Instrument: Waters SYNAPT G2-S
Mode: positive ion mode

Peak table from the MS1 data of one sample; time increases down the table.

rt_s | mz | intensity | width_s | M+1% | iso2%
399 | 460.386 | 2.3e3 | 5 | - | -
399 | 108.955 | 2.0e3 | 152 | - | -
399 | 699.548 | 1.4e3 | 6 | 43 | -
399 | 428.306 | 1.2e3 | 10 | - | -
399 | 348.932 | 7.4e2 | 21 | - | -
399 | 179.149 | 5.9e2 | 12 | - | -
399 | 242.904 | 5.8e2 | 33 | - | -
399 | 267.977 | 5.8e2 | 11 | - | -
399 | 167.147 | 5.3e2 | 28 | - | -
399 | 497.342 | 5.1e2 | 5 | - | -
399 | 369.313 | 4.9e2 | 9 | - | -
399 | 255.901 | 4.8e2 | 10 | - | -
400 | 183.101 | 1.9e3 | 8 | - | -
400 | 277.127 | 8.3e2 | 5 | - | -
400 | 212.131 | 7.7e2 | 4 | - | -
400 | 165.167 | 6.7e2 | 38 | - | -
400 | 280.264 | 6.4e2 | 35 | - | -
400 | 355.331 | 4.6e2 | 6 | - | -
400 | 197.927 | 4.6e2 | 8 | - | -
400 | 153.129 | 4.6e2 | 9 | - | -
401 | 133.073 | 2.2e3 | 4 | - | -
401 | 314.314 | 9.5e2 | 33 | - | -
401 | 161.135 | 9.5e2 | 18 | - | -
401 | 263.890 | 8.0e2 | 22 | - | -
401 | 187.932 | 7.0e2 | 51 | - | -
401 | 323.871 | 6.5e2 | 14 | - | -
401 | 164.905 | 5.9e2 | 31 | - | -
401 | 235.188 | 5.4e2 | 13 | - | -
401 | 154.992 | 5.3e2 | 9 | - | -
401 | 367.253 | 4.9e2 | 6 | - | -
401 | 111.110 | 4.6e2 | 4 | - | -
401 | 205.207 | 4.0e2 | 8 | - | -
401 | 146.975 | 3.6e2 | 8 | - | -
402 | 131.057 | 6.7e3 | 6 | - | -
402 | 407.189 | 5.3e3 | 4 | - | -
402 | 132.065 | 4.5e3 | 6 | - | -
402 | 145.075 | 4.3e3 | 6 | - | -
402 | 409.189 | 3.3e3 | 4 | - | -
402 | 187.134 | 8.6e2 | 39 | - | -
402 | 209.955 | 7.0e2 | 7 | - | -
